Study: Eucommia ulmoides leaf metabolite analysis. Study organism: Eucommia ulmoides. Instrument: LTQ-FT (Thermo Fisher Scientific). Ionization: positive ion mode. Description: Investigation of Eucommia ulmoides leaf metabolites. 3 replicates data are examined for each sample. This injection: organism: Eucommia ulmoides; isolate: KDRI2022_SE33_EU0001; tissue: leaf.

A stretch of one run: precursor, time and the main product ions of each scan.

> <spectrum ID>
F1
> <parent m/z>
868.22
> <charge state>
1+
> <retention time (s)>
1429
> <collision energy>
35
mz	I [%]
407.13	30
409.14	38
425.07	29
577.02	100
578.04	46
579.03	41
697.06	37
698.11	30
715.07	38
716.12	29

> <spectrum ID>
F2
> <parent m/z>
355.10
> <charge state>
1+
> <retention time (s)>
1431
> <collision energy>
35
mz	I [%]
145.01	4
163.06	100

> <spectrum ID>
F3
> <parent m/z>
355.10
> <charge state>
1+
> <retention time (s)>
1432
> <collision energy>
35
mz	I [%]
145.10	4
163.03	100

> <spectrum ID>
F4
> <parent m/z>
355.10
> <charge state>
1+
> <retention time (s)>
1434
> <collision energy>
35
mz	I [%]
145.02	3
163.02	100

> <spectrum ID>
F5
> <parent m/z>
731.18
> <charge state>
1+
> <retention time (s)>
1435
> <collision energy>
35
mz	I [%]
377.14	100
569.21	1
713.21	1

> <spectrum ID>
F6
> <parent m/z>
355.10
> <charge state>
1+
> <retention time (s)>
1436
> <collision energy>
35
mz	I [%]
145.12	4
163.03	100

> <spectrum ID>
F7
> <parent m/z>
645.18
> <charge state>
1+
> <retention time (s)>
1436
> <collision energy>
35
mz	I [%]
331.37	36
355.04	20
361.06	32
387.00	18
433.13	21
436.32	19
492.65	20
523.34	34
557.09	29
601.05	100

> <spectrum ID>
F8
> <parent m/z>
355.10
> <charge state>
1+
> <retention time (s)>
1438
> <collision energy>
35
mz	I [%]
145.10	4
163.02	100

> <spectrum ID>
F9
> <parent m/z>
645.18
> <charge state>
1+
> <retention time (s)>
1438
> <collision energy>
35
mz	I [%]
292.17	32
343.12	44
364.31	54
374.66	34
393.14	33
453.15	100
530.04	41
557.17	72
567.36	45
626.91	59

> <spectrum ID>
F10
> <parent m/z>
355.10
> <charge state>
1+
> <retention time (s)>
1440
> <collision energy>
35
mz	I [%]
145.02	3
163.08	100

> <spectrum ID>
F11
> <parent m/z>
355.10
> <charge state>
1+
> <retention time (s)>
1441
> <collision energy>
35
mz	I [%]
145.00	4
163.05	100

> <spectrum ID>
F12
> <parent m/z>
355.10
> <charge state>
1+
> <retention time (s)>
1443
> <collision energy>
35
mz	I [%]
145.04	3
163.06	100

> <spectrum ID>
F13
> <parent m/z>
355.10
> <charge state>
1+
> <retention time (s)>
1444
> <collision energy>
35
mz	I [%]
145.04	3
163.07	100

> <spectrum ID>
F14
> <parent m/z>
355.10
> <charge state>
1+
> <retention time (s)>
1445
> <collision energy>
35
mz	I [%]
145.09	4
163.05	100

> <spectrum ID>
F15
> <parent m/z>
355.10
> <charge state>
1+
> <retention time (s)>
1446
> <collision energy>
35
mz	I [%]
145.04	3
163.05	100

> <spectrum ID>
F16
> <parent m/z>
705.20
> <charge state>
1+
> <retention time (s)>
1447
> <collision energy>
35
mz	I [%]
377.20	16
412.30	20
453.43	17
465.04	16
479.11	43
493.34	80
497.10	18
543.01	100
643.43	23
645.02	67

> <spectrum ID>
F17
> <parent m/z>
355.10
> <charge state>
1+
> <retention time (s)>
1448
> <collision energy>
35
mz	I [%]
145.12	4
163.06	100

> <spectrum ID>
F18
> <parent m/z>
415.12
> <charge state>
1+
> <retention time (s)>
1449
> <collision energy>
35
mz	I [%]
146.13	60
188.31	36
253.23	24
254.32	33
258.19	91
275.12	100
357.38	25
368.93	27
379.06	55
397.20	97

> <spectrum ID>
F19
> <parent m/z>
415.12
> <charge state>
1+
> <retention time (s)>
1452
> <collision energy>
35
mz	I [%]
130.05	24
146.15	70
253.12	38
254.11	23
258.10	88
275.20	100
379.23	17
383.10	25
387.05	32
397.33	31

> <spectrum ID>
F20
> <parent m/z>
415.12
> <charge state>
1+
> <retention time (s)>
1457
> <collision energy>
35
mz	I [%]
146.11	37
253.34	41
254.33	55
258.21	51
275.14	100
301.07	22
357.10	14
371.29	82
387.27	27
397.13	45

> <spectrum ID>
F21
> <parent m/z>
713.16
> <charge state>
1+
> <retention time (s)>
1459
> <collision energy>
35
mz	I [%]
303.10	100
327.15	1
345.12	8
369.18	1
411.12	1
447.24	2
465.04	47
515.15	1
533.09	6
551.04	15

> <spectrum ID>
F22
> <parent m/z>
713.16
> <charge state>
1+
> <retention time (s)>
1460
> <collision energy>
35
mz	I [%]
303.09	100
327.09	1
345.18	8
369.14	1
411.22	1
447.19	2
465.05	51
533.05	6
551.09	14

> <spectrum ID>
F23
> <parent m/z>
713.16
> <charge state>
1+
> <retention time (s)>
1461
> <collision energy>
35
mz	I [%]
303.10	100
327.11	1
345.09	8
369.15	1
411.20	1
447.18	2
465.06	49
515.06	1
533.19	6
550.96	14

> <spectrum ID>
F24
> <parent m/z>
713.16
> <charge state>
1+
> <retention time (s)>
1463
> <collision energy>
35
mz	I [%]
303.07	100
327.16	1
345.15	7
369.13	1
411.10	2
447.08	1
465.07	47
533.10	7
551.02	14

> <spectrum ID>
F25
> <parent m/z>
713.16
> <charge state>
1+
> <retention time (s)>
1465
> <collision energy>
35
mz	I [%]
303.11	100
327.07	1
345.10	8
369.23	1
411.13	2
447.17	1
465.07	44
515.19	1
533.19	6
551.00	14

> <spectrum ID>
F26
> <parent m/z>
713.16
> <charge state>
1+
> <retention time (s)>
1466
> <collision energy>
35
mz	I [%]
303.08	100
327.13	1
345.11	8
369.22	1
411.19	2
447.07	2
465.05	47
533.03	7
551.00	15
561.14	2

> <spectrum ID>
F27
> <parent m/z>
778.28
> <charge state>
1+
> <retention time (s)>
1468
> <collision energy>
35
mz	I [%]
453.34	22
570.37	44
571.25	24
577.02	90
600.59	56
601.24	34
617.02	100
688.30	23
742.39	54
760.16	60

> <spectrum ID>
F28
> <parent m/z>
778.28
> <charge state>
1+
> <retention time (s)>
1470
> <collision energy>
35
mz	I [%]
554.41	11
575.73	12
576.61	33
577.27	60
601.18	35
616.26	14
617.18	100
742.22	14
759.69	13
760.37	26

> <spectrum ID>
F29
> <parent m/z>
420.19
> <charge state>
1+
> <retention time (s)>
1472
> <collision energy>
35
mz	I [%]
223.03	50
240.82	23
252.80	13
258.18	14
258.91	48
271.03	27
288.01	7
294.37	17
294.99	100
402.70	25

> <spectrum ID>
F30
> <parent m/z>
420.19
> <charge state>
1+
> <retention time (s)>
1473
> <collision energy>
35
mz	I [%]
223.02	36
240.85	18
252.91	10
258.24	10
258.91	40
270.84	22
288.08	6
294.87	100
402.02	5
402.73	19

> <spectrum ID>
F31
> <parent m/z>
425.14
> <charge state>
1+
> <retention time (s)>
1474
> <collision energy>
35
mz	I [%]
245.22	2
275.18	12
293.14	100
317.15	11
333.16	6
335.24	9
377.27	4
395.07	2
407.23	6
415.52	3

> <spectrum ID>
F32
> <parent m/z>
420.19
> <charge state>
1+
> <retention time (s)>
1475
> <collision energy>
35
mz	I [%]
223.03	33
240.95	17
252.92	12
258.25	14
258.94	34
270.41	5
271.02	20
288.04	5
294.91	100
402.70	20

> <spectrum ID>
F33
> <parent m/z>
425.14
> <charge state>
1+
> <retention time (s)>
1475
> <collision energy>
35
mz	I [%]
159.21	1
275.25	8
287.15	3
293.09	100
317.06	11
333.08	3
334.95	9
395.19	2
407.07	6
415.50	2

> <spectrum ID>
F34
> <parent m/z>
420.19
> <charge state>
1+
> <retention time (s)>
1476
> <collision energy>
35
mz	I [%]
205.11	5
223.01	29
240.97	15
253.07	12
258.78	37
270.38	4
271.02	20
288.10	6
294.89	100
402.77	17

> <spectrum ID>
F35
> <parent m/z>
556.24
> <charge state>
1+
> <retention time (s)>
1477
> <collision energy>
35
mz	I [%]
187.16	8
217.14	6
291.11	4
311.09	3
323.11	19
328.92	3
341.05	100
358.86	23
511.02	3
539.33	6

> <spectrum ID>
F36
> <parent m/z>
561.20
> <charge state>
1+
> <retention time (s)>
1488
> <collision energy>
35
mz	I [%]
185.15	2
381.11	100
399.17	18
471.13	2
525.15	1
543.34	2
546.25	1

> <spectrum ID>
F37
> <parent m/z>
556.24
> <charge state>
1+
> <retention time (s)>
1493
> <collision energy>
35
mz	I [%]
341.19	100
358.52	11
365.12	10
426.14	15
438.00	12
464.61	14
496.11	12
512.21	27
538.17	38
539.18	29

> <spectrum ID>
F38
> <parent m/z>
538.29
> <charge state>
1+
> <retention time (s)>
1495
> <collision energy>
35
mz	I [%]
173.14	11
191.17	10
209.08	100
227.18	34
294.92	7
341.21	18
370.79	9
371.41	6
503.06	7
520.23	10

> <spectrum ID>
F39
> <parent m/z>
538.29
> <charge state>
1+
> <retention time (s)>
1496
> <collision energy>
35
mz	I [%]
191.26	7
208.64	8
209.26	100
227.12	38
295.01	6
328.18	12
341.13	22
503.09	8
520.27	20
520.97	10

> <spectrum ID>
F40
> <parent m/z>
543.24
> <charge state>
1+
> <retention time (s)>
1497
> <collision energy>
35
mz	I [%]
201.12	2
275.12	9
317.16	3
333.06	68
335.11	79
411.22	100
412.26	3
459.22	13
487.27	11
525.29	7

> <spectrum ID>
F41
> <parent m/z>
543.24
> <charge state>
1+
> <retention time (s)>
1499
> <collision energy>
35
mz	I [%]
275.14	11
317.07	3
333.12	70
335.09	85
411.24	100
412.26	5
459.24	10
485.29	2
487.21	11
525.25	8

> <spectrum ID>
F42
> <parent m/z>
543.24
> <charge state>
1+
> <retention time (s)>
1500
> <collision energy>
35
mz	I [%]
275.14	9
317.14	2
333.13	64
335.12	75
411.24	100
412.22	4
459.32	12
485.30	2
487.23	11
525.22	8

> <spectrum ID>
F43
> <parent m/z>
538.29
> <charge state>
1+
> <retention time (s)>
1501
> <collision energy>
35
mz	I [%]
173.13	6
191.20	7
209.18	100
227.10	33
294.91	9
323.23	9
341.07	18
370.97	11
388.79	7
520.40	7

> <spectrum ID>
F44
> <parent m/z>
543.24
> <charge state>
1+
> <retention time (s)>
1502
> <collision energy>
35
mz	I [%]
201.08	2
203.06	2
275.11	10
333.08	69
335.09	86
411.24	100
412.27	4
459.27	12
487.23	11
525.25	9

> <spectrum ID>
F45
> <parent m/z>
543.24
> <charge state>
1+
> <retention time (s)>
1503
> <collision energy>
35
mz	I [%]
275.14	10
317.11	3
333.09	63
335.12	75
411.26	100
412.31	3
459.26	12
485.25	2
487.21	10
525.35	8

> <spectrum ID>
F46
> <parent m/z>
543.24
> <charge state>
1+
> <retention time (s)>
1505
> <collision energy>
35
mz	I [%]
245.05	2
275.17	9
317.13	4
333.10	63
335.11	74
411.25	100
412.33	4
459.27	10
487.23	11
525.27	12

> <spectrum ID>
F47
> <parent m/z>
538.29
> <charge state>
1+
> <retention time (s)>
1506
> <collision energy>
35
mz	I [%]
209.25	57
227.19	21
341.26	17
373.01	100
391.30	29
392.42	16
455.28	23
494.43	20
520.13	42
521.28	45

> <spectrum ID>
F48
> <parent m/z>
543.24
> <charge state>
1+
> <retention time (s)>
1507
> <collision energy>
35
mz	I [%]
203.12	2
275.13	10
317.11	3
333.08	65
335.09	78
411.22	100
412.21	5
459.27	11
487.29	11
525.24	9

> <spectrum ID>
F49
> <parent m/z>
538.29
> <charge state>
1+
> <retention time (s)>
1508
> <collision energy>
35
mz	I [%]
209.25	29
373.17	78
376.20	21
392.25	37
411.10	32
476.22	29
492.07	26
493.56	32
494.31	73
520.34	100

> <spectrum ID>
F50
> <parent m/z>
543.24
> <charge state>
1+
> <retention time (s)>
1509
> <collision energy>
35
mz	I [%]
245.04	1
275.09	8
317.15	2
333.10	50
335.13	71
411.24	100
412.32	5
459.21	8
487.21	9
525.24	10

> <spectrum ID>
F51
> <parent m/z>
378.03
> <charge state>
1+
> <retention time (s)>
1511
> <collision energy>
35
mz	I [%]
309.94	100

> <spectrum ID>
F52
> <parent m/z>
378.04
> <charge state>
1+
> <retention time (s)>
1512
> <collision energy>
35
mz	I [%]
309.98	100

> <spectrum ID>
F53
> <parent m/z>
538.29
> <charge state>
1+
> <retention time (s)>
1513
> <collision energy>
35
mz	I [%]
227.18	16
373.23	74
392.23	14
405.55	25
410.49	22
447.72	24
489.13	18
494.07	62
520.23	100
521.33	37

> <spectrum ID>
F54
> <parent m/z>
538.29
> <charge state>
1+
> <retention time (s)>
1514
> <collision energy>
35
mz	I [%]
368.30	13
373.22	52
376.36	24
417.20	12
433.63	16
493.10	14
494.23	100
520.36	73
521.33	26
529.20	16

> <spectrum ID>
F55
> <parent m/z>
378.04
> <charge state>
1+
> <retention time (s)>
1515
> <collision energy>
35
mz	I [%]
309.97	100

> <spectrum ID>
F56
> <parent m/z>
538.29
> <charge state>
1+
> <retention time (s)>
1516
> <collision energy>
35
mz	I [%]
368.33	59
373.22	61
425.27	24
448.26	22
492.27	27
493.63	35
494.28	100
510.41	19
520.21	78
521.18	59

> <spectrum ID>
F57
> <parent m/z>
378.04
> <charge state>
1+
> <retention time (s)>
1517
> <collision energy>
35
mz	I [%]
309.94	100

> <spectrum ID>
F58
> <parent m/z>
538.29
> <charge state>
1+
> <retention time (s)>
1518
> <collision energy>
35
mz	I [%]
205.20	14
368.35	15
376.42	19
448.10	22
466.37	19
472.21	17
494.35	33
510.73	15
520.14	100
521.40	19

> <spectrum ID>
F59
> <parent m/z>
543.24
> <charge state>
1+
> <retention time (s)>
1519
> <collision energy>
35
mz	I [%]
275.15	9
317.09	3
333.20	49
335.12	100
411.25	55
453.20	3
459.27	12
487.22	13
499.25	3
525.26	14

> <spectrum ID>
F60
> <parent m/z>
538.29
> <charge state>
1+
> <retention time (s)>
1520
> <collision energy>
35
mz	I [%]
205.07	15
293.28	8
322.96	10
390.16	9
393.05	12
419.16	8
494.16	25
508.44	19
520.31	100
521.41	8

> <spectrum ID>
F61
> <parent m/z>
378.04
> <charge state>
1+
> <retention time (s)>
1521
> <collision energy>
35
mz	I [%]
309.96	100

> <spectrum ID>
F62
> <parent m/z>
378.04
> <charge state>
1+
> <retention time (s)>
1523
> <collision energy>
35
mz	I [%]
309.97	100
360.15	1

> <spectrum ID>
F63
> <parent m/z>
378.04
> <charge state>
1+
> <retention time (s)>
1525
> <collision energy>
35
mz	I [%]
309.98	100
359.17	2
360.21	2

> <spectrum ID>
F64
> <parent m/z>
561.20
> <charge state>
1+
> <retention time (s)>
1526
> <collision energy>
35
mz	I [%]
309.17	4
351.12	12
363.17	5
365.25	3
381.23	5
399.14	100
400.26	4
513.18	2
543.18	8

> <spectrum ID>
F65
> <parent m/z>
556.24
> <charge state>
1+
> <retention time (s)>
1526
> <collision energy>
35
mz	I [%]
393.25	45
394.09	68
496.24	41
509.67	26
511.40	37
512.32	62
530.17	23
538.10	67
539.31	100
543.19	21

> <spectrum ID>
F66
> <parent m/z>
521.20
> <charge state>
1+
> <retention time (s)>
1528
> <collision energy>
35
mz	I [%]
375.42	100
389.22	75
423.20	19
445.52	21
446.23	31
459.30	42
461.13	23
473.15	19
503.23	64
504.28	24

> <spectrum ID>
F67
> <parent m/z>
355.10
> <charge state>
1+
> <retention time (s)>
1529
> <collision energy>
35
mz	I [%]
145.14	6
163.11	100
193.14	10
257.14	4
258.24	3
309.16	2
323.20	3
327.28	3
336.49	2
337.18	3

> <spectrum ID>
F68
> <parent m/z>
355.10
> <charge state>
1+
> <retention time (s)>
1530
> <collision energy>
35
mz	I [%]
145.11	3
147.07	1
163.03	100
193.12	7

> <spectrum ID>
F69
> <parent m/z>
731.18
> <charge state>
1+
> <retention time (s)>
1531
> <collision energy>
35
mz	I [%]
359.21	2
377.08	100
539.14	2
569.18	2
713.21	2

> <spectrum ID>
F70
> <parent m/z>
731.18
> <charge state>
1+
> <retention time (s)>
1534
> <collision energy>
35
mz	I [%]
359.20	3
377.10	100
539.08	2
569.19	1
713.25	3

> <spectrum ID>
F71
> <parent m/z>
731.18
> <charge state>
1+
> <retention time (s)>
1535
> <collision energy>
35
mz	I [%]
359.07	2
377.12	100
539.05	1
713.24	2

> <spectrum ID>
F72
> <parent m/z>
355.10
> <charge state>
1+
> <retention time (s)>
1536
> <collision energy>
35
mz	I [%]
145.04	3
163.04	100
193.08	9

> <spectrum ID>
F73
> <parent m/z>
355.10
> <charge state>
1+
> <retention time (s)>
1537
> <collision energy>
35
mz	I [%]
145.08	3
163.07	100
193.08	8

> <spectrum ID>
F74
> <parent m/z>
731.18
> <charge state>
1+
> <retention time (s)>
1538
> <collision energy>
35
mz	I [%]
359.15	3
377.13	100
539.09	1
713.15	2

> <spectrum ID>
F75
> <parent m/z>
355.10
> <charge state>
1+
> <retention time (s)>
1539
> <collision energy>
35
mz	I [%]
145.13	3
163.03	100
193.07	9

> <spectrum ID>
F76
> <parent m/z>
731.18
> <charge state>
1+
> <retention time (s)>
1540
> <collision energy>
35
mz	I [%]
359.09	2
377.12	100
539.11	1
713.15	2

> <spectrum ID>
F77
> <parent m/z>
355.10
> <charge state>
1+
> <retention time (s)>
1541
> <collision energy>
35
mz	I [%]
145.10	3
163.06	100
193.10	7

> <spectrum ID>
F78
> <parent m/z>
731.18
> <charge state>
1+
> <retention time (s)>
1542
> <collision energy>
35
mz	I [%]
359.19	2
377.16	100
539.08	2
713.22	2

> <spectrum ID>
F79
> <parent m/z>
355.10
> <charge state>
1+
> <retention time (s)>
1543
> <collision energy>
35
mz	I [%]
145.14	3
163.07	100
193.02	9

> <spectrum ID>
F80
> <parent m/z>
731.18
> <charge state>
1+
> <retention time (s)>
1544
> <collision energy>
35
mz	I [%]
359.10	2
377.13	100
539.12	2
713.19	2

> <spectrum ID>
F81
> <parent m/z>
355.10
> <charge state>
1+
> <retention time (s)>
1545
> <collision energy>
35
mz	I [%]
145.10	2
163.05	100
193.13	9

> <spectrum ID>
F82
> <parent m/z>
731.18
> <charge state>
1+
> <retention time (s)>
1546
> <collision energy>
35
mz	I [%]
359.15	2
377.14	100
539.06	3
569.28	1
713.21	3

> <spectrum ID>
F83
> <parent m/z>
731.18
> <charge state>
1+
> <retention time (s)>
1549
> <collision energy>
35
mz	I [%]
359.04	2
377.19	100
539.09	5
553.25	1
554.25	1
557.20	1
569.24	4
685.14	1
712.66	2
713.36	4

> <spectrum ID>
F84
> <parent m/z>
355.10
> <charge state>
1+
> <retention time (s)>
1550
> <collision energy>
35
mz	I [%]
145.07	3
163.10	100
193.17	5
257.09	9
258.15	3
299.18	2
309.23	2
311.07	3
327.18	3
337.18	16

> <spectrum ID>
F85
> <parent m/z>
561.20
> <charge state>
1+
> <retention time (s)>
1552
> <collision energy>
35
mz	I [%]
309.11	5
351.10	12
363.20	4
365.08	5
381.15	5
399.18	100
400.28	3
513.16	1
531.21	1
543.26	7

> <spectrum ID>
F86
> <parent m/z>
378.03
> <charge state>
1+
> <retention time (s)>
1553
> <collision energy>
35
mz	I [%]
309.94	100
359.12	1
360.07	2

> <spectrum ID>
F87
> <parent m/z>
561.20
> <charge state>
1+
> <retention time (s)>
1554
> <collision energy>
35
mz	I [%]
275.12	1
309.22	5
351.23	11
363.25	4
365.26	5
381.11	5
399.16	100
400.29	2
513.22	1
543.21	8

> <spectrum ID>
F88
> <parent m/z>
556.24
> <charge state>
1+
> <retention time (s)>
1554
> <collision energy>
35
mz	I [%]
341.08	52
361.51	22
362.53	17
425.21	12
474.92	100
496.28	41
512.35	21
531.60	24
538.22	54
543.31	25

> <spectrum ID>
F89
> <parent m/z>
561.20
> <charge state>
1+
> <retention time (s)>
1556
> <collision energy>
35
mz	I [%]
219.16	1
309.16	4
351.14	10
363.12	4
365.23	4
381.20	5
399.16	100
400.25	2
513.13	1
543.21	7

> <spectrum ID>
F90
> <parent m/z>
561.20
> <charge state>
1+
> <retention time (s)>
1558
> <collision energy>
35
mz	I [%]
275.12	1
309.20	5
351.22	10
363.23	3
365.09	5
381.15	7
399.19	100
400.17	3
543.21	7

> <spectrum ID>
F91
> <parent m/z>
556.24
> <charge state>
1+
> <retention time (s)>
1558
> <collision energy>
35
mz	I [%]
341.28	21
359.06	15
361.52	24
367.14	16
473.67	24
474.65	100
500.22	16
512.23	76
528.87	16
538.28	57

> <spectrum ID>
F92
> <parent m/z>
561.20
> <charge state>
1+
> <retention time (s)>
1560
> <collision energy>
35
mz	I [%]
219.10	1
309.06	5
351.12	12
363.09	5
365.17	4
381.14	4
399.14	100
400.29	3
513.02	1
543.24	9

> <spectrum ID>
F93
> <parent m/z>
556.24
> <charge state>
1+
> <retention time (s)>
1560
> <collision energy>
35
mz	I [%]
341.14	14
473.66	20
474.65	85
484.47	21
496.23	21
512.24	91
522.92	19
531.84	16
538.19	100
543.20	36

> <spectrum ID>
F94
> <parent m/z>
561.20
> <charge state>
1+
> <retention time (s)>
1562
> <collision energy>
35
mz	I [%]
309.20	4
351.19	11
363.23	4
365.23	4
381.20	5
399.17	100
400.21	3
513.17	1
531.22	1
543.22	7

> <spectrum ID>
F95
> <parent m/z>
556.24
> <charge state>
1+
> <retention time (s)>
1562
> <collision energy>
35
mz	I [%]
341.25	11
378.55	13
391.15	14
468.61	11
474.72	30
496.06	12
512.18	66
513.18	11
538.19	100
543.13	11

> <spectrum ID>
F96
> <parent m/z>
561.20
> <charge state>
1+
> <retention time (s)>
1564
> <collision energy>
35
mz	I [%]
309.19	3
351.20	10
363.13	4
365.23	5
381.20	5
399.17	100
400.26	2
513.25	1
531.18	1
543.19	7

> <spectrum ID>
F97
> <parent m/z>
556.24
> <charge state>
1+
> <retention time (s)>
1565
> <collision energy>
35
mz	I [%]
451.21	27
496.30	21
510.16	15
512.18	86
513.26	19
531.68	50
537.69	31
538.37	100
543.25	20
543.89	19

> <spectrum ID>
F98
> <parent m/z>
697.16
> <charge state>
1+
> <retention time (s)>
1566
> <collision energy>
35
mz	I [%]
287.09	100
329.09	6
353.12	1
395.05	2
431.18	1
449.05	48
499.14	1
517.15	6
534.98	13

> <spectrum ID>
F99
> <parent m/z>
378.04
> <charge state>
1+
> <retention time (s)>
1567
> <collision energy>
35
mz	I [%]
309.96	100

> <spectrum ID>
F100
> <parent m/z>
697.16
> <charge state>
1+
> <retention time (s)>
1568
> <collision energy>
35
mz	I [%]
287.09	100
311.20	1
329.08	7
353.12	1
395.17	1
431.22	1
449.04	49
517.15	5
534.97	13
